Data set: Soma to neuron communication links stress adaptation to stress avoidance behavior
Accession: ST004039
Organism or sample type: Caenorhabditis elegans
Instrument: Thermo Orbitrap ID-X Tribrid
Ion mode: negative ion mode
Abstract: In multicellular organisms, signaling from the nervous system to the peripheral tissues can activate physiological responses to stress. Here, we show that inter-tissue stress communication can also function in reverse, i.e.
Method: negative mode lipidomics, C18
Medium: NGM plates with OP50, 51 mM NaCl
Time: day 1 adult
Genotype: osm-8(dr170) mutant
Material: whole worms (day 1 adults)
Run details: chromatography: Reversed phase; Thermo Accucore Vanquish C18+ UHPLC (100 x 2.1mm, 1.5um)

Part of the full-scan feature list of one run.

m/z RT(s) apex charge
347.1504 83 5.7e4 -
267.1964 85 1.2e5 -
306.1134 85 4.7e4 -
474.2622 86 3.8e4 -
360.0460 88 1.2e5 -
361.0440 88 1.0e5 -
345.0316 88 5.5e4 -
516.2294 88 3.5e4 -
547.0768 89 9.6e4 -
574.3146 91 4.4e4 -
450.2621 93 6.8e4 -
494.2883 93 4.9e4 -
447.0833 93 4.4e4 -
467.2432 94 1.8e5 1
379.1431 96 1.5e5 -
297.0470 96 8.0e4 -
417.1165 96 6.2e4 -
362.1315 96 5.1e4 -
666.0592 96 4.2e4 -
442.1386 97 2.2e5 -
415.1196 97 1.4e5 -
439.1645 97 1.2e5 -
315.1963 97 1.2e5 1
493.1359 97 7.1e4 -
525.2009 97 6.3e4 -
367.2122 97 3.5e4 -
293.1796 99 1.2e5 -
326.2335 99 4.2e4 -
291.1964 99 3.8e4 -
293.0701 100 2.0e5 -
754.3927 100 5.3e4 -
388.1549 100 4.2e4 -
313.1807 102 4.2e4 -
350.2334 102 4.1e4 -
427.0552 103 8.1e4 -
467.3374 103 4.4e4 -
311.1684 103 4.1e4 -
445.0659 105 1.4e5 -
507.0303 105 1.4e5 -
453.1563 105 9.0e4 -
508.0615 105 6.3e4 -
547.2390 105 4.2e4 -
575.1080 105 3.8e4 -
522.1137 106 4.2e4 -
509.0276 106 3.8e4 -
385.2016 106 3.8e4 -
315.2539 108 1.1e5 -
443.1038 108 7.8e4 -
283.0792 108 6.1e4 -
333.2281 108 3.8e4 -
559.2758 108 3.7e4 -
375.0416 108 3.7e4 -
682.3330 111 6.4e4 -
580.2655 111 5.2e4 -
517.2286 111 4.3e4 -
603.3386 111 4.0e4 -
475.1144 112 9.8e4 -
324.1162 112 9.1e4 -
302.2335 112 8.8e4 -
538.3146 112 7.8e4 -
603.3023 112 4.0e4 -
551.3071 112 3.6e4 -
698.3670 114 6.6e4 -
359.0935 114 4.9e4 -
447.0627 114 3.8e4 -
411.2021 114 3.7e4 -
274.1012 114 3.7e4 -
297.0976 114 3.7e4 -
474.2424 114 3.5e4 -
421.2261 115 1.2e5 -
442.1066 115 9.5e4 -
276.1603 117 9.5e4 -
383.2222 117 3.6e4 -
474.2622 118 1.4e5 1
436.2466 118 5.6e4 -
315.1963 118 4.7e4 -
365.1092 118 4.4e4 -
513.1286 118 3.7e4 -
576.3303 120 1.9e5 1
303.1533 120 1.2e5 -
317.2120 120 8.8e4 -
462.2623 120 4.9e4 -
373.2592 120 4.2e4 -
293.2120 121 1.8e5 1
501.0990 121 1.1e5 -
526.3147 121 6.5e4 -
429.2854 121 4.8e4 -
405.2488 123 8.5e4 -
281.1030 123 4.0e4 -
399.3112 123 3.9e4 -
376.2488 125 9.7e4 -
290.1324 125 4.1e4 -
385.2015 126 9.2e4 -
325.1841 128 7.3e4 -
281.2121 128 6.1e4 -
459.2960 128 4.3e4 -
351.1660 129 1.6e5 -
666.0591 129 9.7e4 1
346.1444 129 9.2e4 -
268.2281 129 6.8e4 -
369.2102 129 4.6e4 -
258.1425 129 4.1e4 -
529.3015 129 4.0e4 -
314.2416 129 3.5e4 -
450.2622 131 2.1e5 -
352.2489 131 8.8e4 -
309.2433 131 7.1e4 -
346.2596 131 5.3e4 -
536.2992 131 5.1e4 -
561.2549 131 5.0e4 -
471.2960 131 3.7e4 -
410.1664 131 3.5e4 -
257.2120 132 8.5e4 -
317.1545 132 7.0e4 -
510.2188 132 5.2e4 -
435.1868 132 5.0e4 -
285.2434 132 4.2e4 -
575.3435 132 3.8e4 -
591.3384 132 3.5e4 -
552.3303 134 2.0e5 1
602.3460 134 1.8e5 1
433.0659 134 1.7e5 -
409.3319 134 4.6e4 -
700.3825 134 3.6e4 -
420.2317 134 3.6e4 -
516.1573 135 5.4e4 -
321.2434 135 3.6e4 -
275.1651 135 3.5e4 -
288.2924 137 4.6e4 -
494.2235 137 4.4e4 -
378.2645 138 1.0e5 -
292.0899 138 6.2e4 -
438.2622 140 2.2e5 -
368.0879 140 7.7e4 -
455.2282 140 4.4e4 -
288.1168 140 3.7e4 -
361.1325 141 1.4e5 -
369.0854 141 6.6e4 -
433.3166 141 3.9e4 -
519.3173 141 3.6e4 -
250.1447 143 9.3e4 -
319.2277 143 7.1e4 -
489.2685 144 1.8e5 1
392.1558 144 4.3e4 -
575.1081 146 8.3e4 -
596.3337 146 7.8e4 -
448.2268 146 4.4e4 -
288.9945 146 3.8e4 -
558.2810 147 1.5e5 -
405.1855 147 5.9e4 -
732.4084 147 5.8e4 -
330.2649 147 4.8e4 -
365.1814 147 4.3e4 -
296.2311 149 5.4e4 -
607.2969 149 4.1e4 -
409.2955 149 3.8e4 -
565.0673 150 1.3e5 -
493.0327 150 8.6e4 -
377.1640 150 6.1e4 -
660.3493 150 5.6e4 -
547.2391 150 4.4e4 -
371.1343 150 3.9e4 -
469.2288 150 3.7e4 -
438.2623 152 2.0e5 -
532.3040 152 1.4e5 -
438.1977 152 3.5e4 -
690.3983 153 4.5e4 -
305.0229 153 4.3e4 -
638.3671 153 4.2e4 -
339.1995 155 1.0e5 -
376.1691 155 4.3e4 -
295.2277 157 2.4e5 -
430.3535 157 1.4e5 -
620.3562 157 7.1e4 -
462.2425 157 3.6e4 -
501.0741 158 1.2e5 1
676.3824 158 7.6e4 -
471.2961 158 3.9e4 -
323.2590 160 4.4e4 -
273.1858 161 1.6e5 1
397.2956 161 4.6e4 -
290.1325 161 3.7e4 -
587.3070 161 3.5e4 -
434.2111 161 3.5e4 -
504.2726 163 1.9e5 -
300.2623 163 1.0e5 -
381.2639 163 4.1e4 -
344.1791 163 3.9e4 -
497.3481 163 3.6e4 -
328.2492 164 7.2e4 -
282.2440 164 6.5e4 -
318.2204 164 5.3e4 -
404.2802 166 1.1e5 -
301.1598 166 9.5e4 -
720.4086 166 9.0e4 1
439.1098 166 5.4e4 -
311.1135 166 4.2e4 -
327.1083 166 4.0e4 -
383.2225 167 8.1e4 -
546.2811 167 7.5e4 -
